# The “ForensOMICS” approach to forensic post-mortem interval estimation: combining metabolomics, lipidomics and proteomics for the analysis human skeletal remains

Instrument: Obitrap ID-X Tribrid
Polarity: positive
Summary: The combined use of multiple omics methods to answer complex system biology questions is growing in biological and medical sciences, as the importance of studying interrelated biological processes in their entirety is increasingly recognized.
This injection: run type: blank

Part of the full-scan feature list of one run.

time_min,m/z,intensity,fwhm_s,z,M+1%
4.47,902.628,2.8e5,2,-,-
4.47,524.416,2.6e5,2,-,-
4.47,651.485,2.4e5,2,2,51
4.47,924.640,2.3e5,2,-,-
4.47,599.492,2.0e5,2,-,-
4.47,718.026,2.0e5,2,-,-
4.47,686.541,1.9e5,3,-,-
4.47,954.151,1.8e5,2,-,-
4.47,762.553,1.7e5,2,-,-
4.50,815.078,2.6e5,5,-,-
4.54,360.324,2.5e5,6,1,25
4.56,553.197,2.2e5,4,-,-
4.56,514.391,1.9e5,1,-,-
4.58,552.197,4.3e5,5,-,-
4.59,1080.797,5.5e5,4,-,-
4.59,901.625,5.3e5,3,-,-
4.59,436.364,4.7e5,3,1,31
4.59,923.637,4.0e5,2,-,-
4.59,709.515,4.0e5,4,-,-
4.59,949.722,3.7e5,3,-,-
4.59,1169.852,3.5e5,2,-,-
4.59,739.536,3.0e5,1,-,-
4.59,392.374,2.6e5,2,-,-
4.59,1213.878,2.5e5,6,-,-
4.59,827.587,2.3e5,2,-,-
4.59,696.012,2.2e5,1,-,-
4.59,379.362,2.2e5,5,-,-
4.59,409.372,2.1e5,3,-,-
4.59,749.539,2.0e5,2,-,-
4.59,487.361,2.0e5,4,-,-
4.59,849.598,2.0e5,2,-,-
4.59,646.500,2.0e5,1,-,-
4.59,465.378,2.0e5,5,-,-
4.59,748.570,1.9e5,2,-,-
4.59,429.319,1.8e5,3,-,-
4.59,651.986,1.8e5,1,-,-
4.59,801.062,1.7e5,13,-,-
4.59,531.387,2.0e5,2,-,-
4.61,1124.823,5.3e5,4,-,-
4.61,1212.875,4.2e5,4,-,-
4.61,924.139,4.1e5,2,-,-
4.61,598.489,4.0e5,2,1,34
4.61,583.076,3.8e5,2,-,-
4.61,1096.792,3.2e5,3,-,-
4.61,1184.844,2.9e5,2,1,65
4.61,524.452,2.9e5,2,-,-
4.61,1228.870,2.8e5,1,-,-
4.61,642.515,2.5e5,3,1,51
4.61,686.541,2.3e5,2,-,-
4.61,888.613,2.3e5,3,-,-
4.61,525.043,2.3e5,3,-,-
4.61,805.572,2.3e5,1,-,-
4.61,1009.743,2.2e5,4,-,-
4.61,568.442,2.1e5,4,-,-
4.61,695.510,2.0e5,4,-,-
4.61,480.426,2.0e5,5,-,-
4.61,784.064,1.9e5,1,-,-
4.61,514.377,1.9e5,1,-,-
4.61,1170.856,1.9e5,1,-,-
4.61,629.973,1.7e5,3,-,-
4.63,578.414,4.2e5,2,-,-
4.63,858.601,3.7e5,5,-,-
4.63,651.121,3.3e5,2,-,-
4.63,815.077,2.8e5,1,-,-
4.63,423.388,2.3e5,1,-,-
4.63,910.123,1.8e5,2,-,-
4.63,673.998,1.7e5,4,-,-
4.63,793.064,3.1e5,4,-,-
4.63,822.573,3.1e5,2,-,-
4.63,637.115,2.2e5,3,-,-
4.63,837.090,2.1e5,2,-,-
4.65,534.387,3.2e5,2,-,-
4.70,902.627,4.2e5,1,-,-
4.70,866.098,4.0e5,1,-,-
4.70,1008.739,3.9e5,1,-,-
4.70,598.489,3.8e5,1,-,-
4.70,771.051,3.7e5,1,-,-
4.70,616.960,3.7e5,1,-,-
4.70,887.608,3.6e5,1,-,-
4.70,713.009,2.7e5,1,-,-
4.70,864.624,2.5e5,1,-,-
4.70,945.650,2.3e5,1,-,-
4.70,660.516,2.3e5,1,-,-
4.70,642.514,2.3e5,1,-,-
4.70,607.457,2.2e5,1,-,-
4.70,718.527,2.2e5,1,-,-
4.70,968.165,2.1e5,2,-,-
4.70,696.013,2.0e5,2,-,-
4.70,463.343,1.8e5,5,-,-
4.75,563.738,3.4e5,2,-,-
4.75,651.456,2.9e5,2,-,-
4.77,627.102,2.3e5,4,-,-
4.77,630.475,1.7e5,1,-,-
4.81,568.735,5.1e5,1,-,-
4.81,651.790,2.3e5,1,-,-
4.81,575.413,2.3e5,3,-,-
4.81,487.361,2.1e5,3,-,-
4.81,531.387,2.1e5,3,-,-
4.81,680.806,2.1e5,1,-,-
4.81,968.166,2.1e5,1,-,-
4.84,665.797,2.2e5,8,-,-
4.85,555.466,1.7e5,4,-,-
4.86,554.463,4.9e5,4,-,-
4.89,636.780,5.1e5,4,-,-
4.89,602.944,3.1e5,1,-,-
4.89,946.153,3.0e5,4,-,-
4.89,735.023,2.7e5,4,-,-
4.89,739.537,2.6e5,2,2,70
4.89,470.853,2.5e5,2,-,-
4.89,624.957,2.5e5,6,-,-
4.89,909.621,2.5e5,1,-,-
4.89,779.049,2.1e5,4,-,-
4.89,801.062,2.0e5,1,-,-
4.89,646.501,2.0e5,1,-,-
4.89,762.552,1.7e5,3,-,-
4.98,1124.824,4.5e5,2,1,63
4.98,642.515,2.7e5,2,1,27
4.98,1081.801,2.7e5,4,-,-
4.98,744.584,2.7e5,5,-,-
4.98,1037.775,2.6e5,2,1,44
4.98,761.547,2.5e5,5,2,48
4.98,686.541,2.0e5,3,-,-
4.98,1213.879,1.9e5,2,1,46
4.98,1009.744,1.8e5,2,-,-
4.98,612.505,1.8e5,3,-,-
4.98,598.489,3.5e5,4,-,-
4.98,902.628,2.7e5,2,-,-
4.98,629.503,2.7e5,3,-,-
4.98,837.090,2.1e5,3,-,-
4.98,696.012,2.1e5,3,-,-
5.03,665.797,2.6e5,2,-,-
5.04,485.356,2.0e5,2,-,-
5.04,612.468,1.8e5,4,-,-
5.04,651.790,2.5e5,2,-,-
5.05,901.625,5.3e5,3,-,-
5.05,524.709,4.2e5,2,-,-
5.05,497.425,3.8e5,4,-,-
5.05,880.615,3.5e5,2,-,-
5.05,923.638,3.5e5,3,-,-
5.05,684.562,3.3e5,4,-,-
5.05,651.121,3.0e5,5,-,-
5.05,624.958,2.7e5,2,-,-
5.05,616.490,2.7e5,4,-,-
5.05,627.437,2.6e5,2,-,-
5.05,511.440,2.6e5,4,-,-
5.05,467.414,2.5e5,3,-,-
5.05,613.096,2.5e5,3,-,-
5.05,908.651,2.4e5,1,-,-
5.05,572.934,2.3e5,3,-,-
5.05,717.556,2.0e5,4,-,-
5.05,696.012,1.9e5,3,-,-
5.05,695.147,1.9e5,2,-,-
5.05,989.677,1.8e5,3,2,76
5.05,378.332,1.7e5,5,-,-
5.06,1168.850,4.7e5,4,1,44
5.07,1212.876,5.0e5,2,1,47
5.07,1125.827,4.9e5,2,-,-
5.07,964.714,4.6e5,3,-,-
5.07,673.495,4.5e5,3,-,-
5.07,1052.766,4.3e5,3,1,75
5.07,598.489,4.3e5,3,1,34
5.07,686.541,4.3e5,1,-,-
5.07,1081.800,3.9e5,3,-,-
5.07,1008.739,3.8e5,3,-,-
5.07,620.437,3.5e5,3,1,41
5.07,598.086,3.5e5,2,-,-
5.07,524.452,3.3e5,2,-,-
5.07,642.515,3.1e5,4,1,40
5.07,1140.818,3.1e5,4,-,-
5.07,612.427,3.1e5,3,-,-
5.07,805.573,2.8e5,2,1,41
5.07,1185.849,2.8e5,2,-,-
5.07,484.412,2.7e5,2,-,-
5.07,651.484,2.7e5,2,2,56
5.07,864.624,2.6e5,3,-,-
5.07,1228.871,2.5e5,4,1,72
5.07,531.387,2.3e5,3,-,-
5.07,921.691,2.2e5,2,-,-
5.07,519.712,2.1e5,2,-,-
5.07,568.442,2.0e5,4,-,-
5.07,583.745,2.0e5,2,-,-
5.07,681.141,2.0e5,4,-,-
5.07,602.475,1.9e5,2,-,-
5.07,821.604,1.9e5,2,-,-
5.07,849.599,1.9e5,5,-,-
5.07,686.471,1.8e5,3,-,-
5.07,707.492,1.8e5,3,-,-
5.07,517.372,1.7e5,1,-,-
5.07,718.527,1.7e5,4,-,-
5.11,575.413,1.8e5,3,-,-
5.11,519.712,2.1e5,1,-,-
5.11,637.114,1.9e5,3,-,-
5.16,598.489,3.5e5,3,-,-
5.16,511.440,3.0e5,3,-,-
5.17,597.751,3.0e5,4,-,-
5.19,594.947,2.9e5,3,-,-
5.22,629.468,5.4e5,2,-,-
5.22,800.560,4.9e5,3,-,-
5.22,598.489,4.8e5,2,1,35
5.22,612.427,4.6e5,1,-,-
5.22,585.442,4.6e5,4,-,-
5.22,1169.853,4.6e5,1,-,-
5.22,470.351,4.3e5,2,-,-
5.22,713.010,4.2e5,1,-,-
5.22,642.515,3.7e5,2,1,42
5.22,695.511,3.6e5,2,2,65
5.22,922.667,3.5e5,2,-,-
5.22,815.078,3.5e5,2,-,-
5.22,524.416,3.4e5,2,-,-
5.22,744.583,3.3e5,5,-,-
5.22,909.622,3.1e5,1,2,83
5.22,651.485,3.1e5,2,-,-
5.22,866.599,2.9e5,1,-,-
5.22,967.664,2.5e5,2,2,146
5.22,888.612,2.5e5,3,-,-
5.22,510.034,2.4e5,2,-,-
5.22,613.096,2.4e5,2,-,-
5.22,762.051,2.3e5,3,2,72
5.22,718.527,2.1e5,1,-,-
5.22,932.138,2.1e5,1,-,-
5.22,879.647,2.0e5,2,-,-
5.22,656.788,1.8e5,4,-,-
5.22,365.346,1.8e5,1,-,-
5.22,619.439,1.7e5,10,-,-
5.22,520.333,1.7e5,4,-,-
5.26,866.097,5.0e5,2,2,64
5.26,570.421,5.0e5,2,-,-
5.26,651.121,5.0e5,2,-,-
5.26,637.115,4.5e5,1,-,-
5.26,880.614,4.5e5,2,-,-
5.26,510.367,4.4e5,1,-,-
5.26,702.500,4.2e5,2,-,-
5.26,735.023,3.9e5,4,-,-
5.26,627.102,3.8e5,1,-,-
5.26,598.453,3.8e5,2,-,-
5.26,453.399,3.6e5,2,-,-
5.26,666.467,3.6e5,2,-,-
5.26,674.501,3.4e5,2,-,-
5.26,476.307,3.4e5,2,-,-
5.26,844.586,3.2e5,4,-,-
5.26,924.640,3.1e5,2,-,-
5.26,528.438,2.8e5,2,-,-
5.26,629.973,2.7e5,1,-,-
5.26,680.807,2.7e5,2,3,82
5.26,989.677,2.7e5,2,-,-
5.26,463.343,2.6e5,1,-,-
5.26,572.933,2.6e5,2,-,-
5.26,673.999,2.5e5,2,-,-
5.26,578.747,2.3e5,1,-,-
5.26,514.376,2.2e5,2,-,-
5.26,542.426,2.1e5,4,-,-
5.26,806.077,2.1e5,6,-,-
5.26,1185.848,2.0e5,2,-,-
5.26,444.333,2.0e5,2,-,-
5.26,790.551,2.0e5,2,-,-
5.26,931.636,1.9e5,4,-,-
5.26,534.721,1.8e5,1,-,-
5.27,728.588,3.8e5,2,-,-
5.27,946.152,3.7e5,1,-,-
5.27,555.466,2.3e5,4,-,-
5.27,1141.820,2.3e5,2,-,-
5.27,689.524,4.5e5,2,-,-
5.27,1081.801,3.7e5,2,-,-
5.27,905.696,3.7e5,2,-,-
5.27,1052.765,3.4e5,2,-,-
5.27,1184.844,2.4e5,2,-,-
5.27,1009.743,2.2e5,2,-,-
5.27,724.506,2.2e5,2,-,-
5.27,673.529,2.2e5,5,-,-
5.27,946.654,2.0e5,2,-,-
5.27,965.717,1.9e5,2,-,-
5.34,550.419,4.9e5,3,-,-
5.34,815.077,3.5e5,4,-,-
5.34,910.125,2.6e5,1,-,-
5.34,612.761,2.6e5,4,-,-
5.34,514.376,2.5e5,2,-,-
5.34,784.063,2.5e5,1,-,-
5.34,673.999,2.5e5,2,-,-
5.34,695.481,2.3e5,1,-,-
5.34,801.061,2.3e5,1,-,-
5.34,514.422,2.1e5,1,-,-
5.34,378.322,2.0e5,1,-,-
5.35,539.384,4.7e5,2,-,-
5.35,466.374,4.1e5,3,-,-
5.35,534.387,3.8e5,2,-,-
5.35,636.446,3.8e5,2,-,-
5.35,594.947,3.0e5,3,-,-
5.35,666.467,3.0e5,1,-,-
5.35,804.567,2.9e5,2,-,-
5.35,436.400,2.8e5,3,-,-
5.35,746.526,2.7e5,3,-,-
5.35,379.362,2.5e5,3,-,-
5.35,569.069,2.3e5,4,-,-
5.35,686.505,2.2e5,1,-,-
5.35,520.333,1.9e5,2,-,-
5.35,593.089,4.9e5,1,-,-
5.35,492.364,3.3e5,3,2,82
5.35,642.479,2.7e5,2,-,-
5.35,461.364,2.5e5,1,-,-
5.35,695.511,2.5e5,1,2,87
5.35,514.392,2.0e5,2,-,-
5.35,651.986,1.9e5,2,-,-
5.38,673.495,5.2e5,2,-,-
5.38,597.752,5.1e5,1,-,-
5.38,576.411,4.8e5,3,1,32
5.38,627.437,4.8e5,1,-,-
5.38,735.023,4.5e5,1,-,-
5.38,612.428,4.5e5,1,-,-
5.38,924.140,4.5e5,1,-,-
5.38,480.390,4.4e5,1,-,-
5.38,757.036,4.3e5,1,-,-
5.38,865.596,4.3e5,2,-,-
5.38,717.521,4.3e5,1,-,-
5.38,651.122,4.1e5,2,1,41
5.38,680.807,4.0e5,1,-,-
5.38,554.393,4.0e5,2,-,-
5.38,541.415,3.7e5,3,-,-
5.38,724.506,3.6e5,2,-,-
5.38,602.945,3.5e5,1,-,-
5.38,470.852,3.2e5,3,-,-
5.38,804.605,3.1e5,1,-,-
5.38,666.131,3.1e5,4,-,-
5.38,467.414,3.1e5,1,-,-
5.38,514.376,2.8e5,1,2,59
5.38,859.104,2.7e5,1,-,-
5.38,539.719,2.7e5,2,-,-
5.38,740.038,2.7e5,1,-,-
5.38,835.618,2.7e5,2,-,-
5.38,695.148,2.7e5,1,-,-
5.38,783.563,2.7e5,2,-,-
5.38,881.117,2.5e5,1,-,-
5.38,656.454,2.5e5,1,-,-
5.38,931.636,2.3e5,2,2,73
5.38,727.527,2.3e5,2,-,-
5.38,485.356,2.2e5,2,2,53
5.38,602.474,2.2e5,2,-,-
5.38,465.378,2.2e5,1,-,-
5.38,441.330,2.0e5,2,-,-
5.38,477.359,2.0e5,2,-,-
5.38,504.367,1.9e5,2,-,-
5.38,700.520,1.9e5,2,-,-
5.38,748.569,1.9e5,4,-,-
5.38,686.470,1.9e5,1,-,-
5.38,665.420,1.9e5,2,-,-
5.38,448.840,1.9e5,3,-,-
5.38,752.516,1.8e5,3,-,-
5.38,761.583,1.8e5,1,-,-
5.38,1012.192,1.8e5,3,-,-
5.38,709.446,1.8e5,3,-,-
5.38,989.678,1.7e5,3,-,-
5.41,598.489,5.4e5,1,1,42
5.41,1125.827,5.2e5,1,-,-
5.41,887.609,4.6e5,1,-,-
5.41,761.547,4.5e5,1,-,-
5.41,923.638,4.4e5,1,-,-
5.41,859.102,4.4e5,1,-,-
5.41,686.541,4.1e5,1,-,-
5.41,739.536,3.8e5,1,-,-
5.41,806.578,2.8e5,2,-,-
5.41,613.095,2.7e5,1,-,-
5.41,1228.870,2.7e5,2,-,-
5.41,472.437,2.7e5,4,-,-
5.41,612.469,2.3e5,1,-,-
5.41,629.973,2.3e5,2,-,-
5.41,437.367,2.2e5,1,-,-
5.41,656.788,2.1e5,2,-,-
5.41,774.556,1.9e5,1,-,-
5.41,531.387,1.9e5,2,-,-
5.41,966.695,1.8e5,1,-,-
5.41,903.129,1.7e5,1,-,-
5.41,607.959,1.7e5,1,-,-
5.41,1170.856,1.7e5,2,-,-
5.41,902.628,5.1e5,1,-,-
5.44,636.446,5.0e5,1,-,-
5.44,717.521,4.9e5,3,1,50
5.44,469.361,4.7e5,2,-,-
5.44,638.973,4.5e5,2,-,-
5.44,793.064,4.4e5,2,-,-
5.44,528.438,3.9e5,1,-,-
5.44,740.501,3.9e5,2,1,42
5.44,735.023,3.8e5,1,-,-
5.44,668.984,3.6e5,2,-,-
5.44,784.063,3.6e5,1,-,-
5.44,616.960,3.3e5,3,-,-
5.44,421.353,3.3e5,2,-,-
5.44,666.467,3.1e5,1,-,-
5.44,627.101,3.1e5,1,-,-
5.44,480.426,2.9e5,2,-,-
5.44,568.442,2.9e5,2,-,-
5.44,470.853,2.8e5,2,-,-
5.44,641.777,2.7e5,3,-,-
5.44,833.639,2.5e5,3,-,-
5.44,536.403,2.5e5,1,-,-
5.44,539.719,2.5e5,1,-,-
5.44,779.049,2.4e5,3,-,-
5.44,598.419,2.4e5,3,-,-
5.44,967.663,2.4e5,2,2,90
5.44,681.140,2.3e5,1,-,-
5.44,749.539,2.0e5,4,-,-
5.44,612.468,1.9e5,3,-,-
